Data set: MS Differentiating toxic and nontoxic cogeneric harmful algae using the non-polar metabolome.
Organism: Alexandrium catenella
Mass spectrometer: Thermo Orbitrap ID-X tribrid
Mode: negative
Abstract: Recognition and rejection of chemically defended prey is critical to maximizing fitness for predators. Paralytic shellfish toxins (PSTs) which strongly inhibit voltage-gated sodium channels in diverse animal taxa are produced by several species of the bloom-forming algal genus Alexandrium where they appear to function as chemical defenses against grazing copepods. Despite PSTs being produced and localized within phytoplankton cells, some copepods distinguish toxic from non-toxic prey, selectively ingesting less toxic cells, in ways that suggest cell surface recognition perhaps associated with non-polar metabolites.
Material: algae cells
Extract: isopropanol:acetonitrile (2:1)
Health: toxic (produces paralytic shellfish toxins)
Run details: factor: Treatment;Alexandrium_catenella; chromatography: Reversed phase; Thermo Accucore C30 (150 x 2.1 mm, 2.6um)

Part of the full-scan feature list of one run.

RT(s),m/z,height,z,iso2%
126,877.451,1.3e5,-,-
126,455.014,1.2e5,-,-
126,401.254,1.2e5,-,-
126,170.833,1.1e5,-,-
126,983.484,1.1e5,1,-
126,857.470,1.0e5,-,-
126,513.311,1.0e5,-,-
126,156.066,9.3e4,-,-
126,156.981,9.0e4,-,-
126,1001.458,8.6e4,-,-
126,401.164,8.4e4,-,-
126,250.995,8.0e4,-,-
126,458.162,8.0e4,-,-
126,551.033,7.9e4,-,-
126,611.469,3.7e5,1,-
126,841.438,3.4e5,1,-
126,699.195,3.3e5,1,-
126,889.496,2.6e5,-,-
126,864.548,2.4e5,-,-
126,531.319,1.9e5,-,-
126,847.452,1.6e5,1,-
126,985.500,1.5e5,1,-
126,1265.983,1.2e5,-,-
126,790.511,1.1e5,-,-
126,923.557,9.2e4,-,-
126,796.485,9.2e4,-,-
127,879.479,2.8e5,1,-
127,639.388,1.5e5,-,-
127,1269.531,1.1e5,-,-
127,433.275,9.4e4,-,-
127,861.455,7.6e4,-,-
128,791.426,4.3e5,1,-
128,685.215,4.2e5,1,-
128,761.425,4.2e5,1,-
128,871.565,1.9e5,1,-
128,957.432,1.3e5,-,-
128,401.235,1.2e5,-,-
128,439.286,1.2e5,-,-
128,991.518,3.0e5,-,-
128,423.291,3.0e5,1,-
128,959.502,2.6e5,-,-
128,662.346,2.5e5,1,-
128,513.323,2.0e5,-,-
128,940.565,1.7e5,-,-
128,881.547,1.6e5,-,-
128,455.317,1.5e5,1,-
128,696.433,1.4e5,-,-
128,691.427,1.3e5,-,-
128,742.475,9.6e4,-,-
128,938.996,9.2e4,-,-
128,859.485,8.3e4,-,-
129,854.543,2.4e5,1,-
129,833.437,2.1e5,1,-
129,341.212,2.1e5,-,-
129,173.435,1.6e5,-,-
129,744.454,1.4e5,-,-
129,719.140,1.3e5,1,-
129,355.019,1.3e5,-,-
129,1001.494,1.0e5,-,-
129,1073.495,1.0e5,-,-
129,719.257,8.4e4,-,-
129,1071.531,8.1e4,-,-
129,483.009,7.9e4,-,-
129,619.019,7.6e4,-,-
129,749.425,2.4e5,1,-
129,962.564,2.4e5,1,-
129,922.554,1.9e5,-,-
129,967.545,1.7e5,-,-
129,799.428,1.4e5,1,-
129,176.998,1.0e5,-,-
129,419.032,9.7e4,-,-
129,669.184,8.5e4,-,-
130,720.352,3.3e5,1,-
130,395.247,2.0e5,-,-
130,960.505,1.8e5,-,-
130,745.384,1.4e5,-,-
130,907.562,1.1e5,-,-
130,686.448,1.9e5,1,-
130,787.428,1.2e5,1,-
130,563.342,9.3e4,-,-
130,736.464,9.0e4,-,-
130,1057.500,8.1e4,-,-
130,903.440,8.0e4,-,-
131,399.254,3.4e5,1,-
131,918.990,2.3e5,-,-
131,757.438,1.4e5,-,-
131,273.017,1.1e5,-,-
131,1059.515,1.1e5,-,-
131,605.315,1.1e5,-,-
131,672.433,9.7e4,-,-
131,979.528,8.5e4,-,-
131,713.391,8.3e4,-,-
131,866.564,8.2e4,1,-
131,1765.951,7.9e4,-,-
131,271.228,3.2e5,-,-
131,863.536,3.2e5,-,-
131,966.541,3.1e5,-,-
131,880.543,2.7e5,-,-
131,367.264,2.6e5,1,-
131,620.401,2.4e5,1,-
131,988.963,1.2e5,-,-
131,738.480,8.0e4,-,-
132,655.421,4.0e5,1,-
132,739.431,3.4e5,1,-
132,769.415,2.6e5,1,-
132,413.339,2.4e5,1,-
132,441.301,2.2e5,1,-
132,881.494,2.0e5,1,-
132,755.426,1.8e5,-,-
132,935.484,1.8e5,1,-
132,674.412,1.8e5,1,-
132,924.570,1.8e5,1,-
132,980.575,1.7e5,1,-
132,459.312,1.5e5,-,-
132,439.274,1.5e5,-,-
132,653.406,1.4e5,-,-
132,997.494,1.0e5,-,-
132,815.405,9.8e4,-,-
132,939.585,9.8e4,1,-
132,579.026,9.6e4,-,-
132,910.581,9.1e4,-,-
132,332.998,8.3e4,-,-
132,385.010,8.1e4,-,-
132,667.168,2.1e5,1,-
132,964.580,2.0e5,1,-
132,906.559,1.9e5,-,-
132,628.367,1.5e5,-,-
132,801.443,1.2e5,1,-
132,500.360,1.2e5,-,-
132,893.494,1.2e5,-,-
132,689.412,1.2e5,-,-
132,697.396,9.7e4,-,-
132,907.462,8.8e4,-,-
132,751.347,8.3e4,-,-
133,864.548,4.4e5,1,-
133,948.585,1.3e5,-,-
133,1075.510,1.2e5,1,-
133,941.568,1.1e5,-,-
133,1466.973,8.7e4,-,-
134,365.236,1.4e5,-,-
134,443.302,1.2e5,-,-
134,631.331,9.7e4,-,-
134,351.008,9.6e4,-,-
134,411.359,9.3e4,-,-
134,437.023,8.8e4,-,-
134,804.429,7.6e4,-,-
134,383.259,3.2e5,-,-
134,429.265,2.1e5,-,-
134,1379.811,2.1e5,1,-
134,493.358,2.0e5,1,-
134,784.486,1.6e5,1,-
134,959.437,1.2e5,-,-
134,1023.473,1.1e5,1,-
134,748.431,1.0e5,-,-
134,505.011,9.5e4,-,-
134,910.591,9.4e4,-,-
135,895.447,4.4e5,1,-
135,818.543,3.3e5,1,-
135,724.464,2.2e5,1,-
135,398.291,1.4e5,-,-
135,313.079,1.1e5,-,-
135,404.302,9.0e4,-,-
135,429.017,8.2e4,-,-
135,941.490,8.0e4,-,-
135,520.387,7.8e4,-,-
135,737.415,3.0e5,1,-
135,239.060,2.7e5,-,-
135,581.140,2.6e5,1,-
135,703.145,2.2e5,1,-
135,926.531,2.1e5,-,-
135,893.431,2.0e5,1,-
135,345.104,1.6e5,-,-
135,659.401,1.6e5,1,-
135,819.427,1.2e5,-,-
135,870.473,8.7e4,-,-
135,473.004,8.1e4,-,-
136,941.437,4.2e5,1,21
136,833.425,4.1e5,1,42
136,299.099,3.0e5,-,-
136,817.430,2.6e5,-,-
136,720.490,1.9e5,1,-
136,939.421,1.7e5,1,-
136,782.470,1.7e5,-,-
136,944.552,1.7e5,-,-
136,779.438,1.2e5,-,-
136,670.417,1.1e5,-,-
136,223.029,1.1e5,-,-
136,461.328,9.8e4,-,-
136,478.391,9.6e4,-,-
136,699.195,8.8e4,-,-
136,585.364,8.2e4,-,-
136,916.510,2.2e5,1,-
136,874.505,1.9e5,1,-
136,1025.489,1.6e5,1,27
136,1015.528,1.3e5,1,-
136,482.349,1.2e5,-,-
136,1534.881,1.0e5,-,-
137,271.228,3.4e5,-,-
137,622.417,1.7e5,-,-
137,726.480,1.6e5,-,-
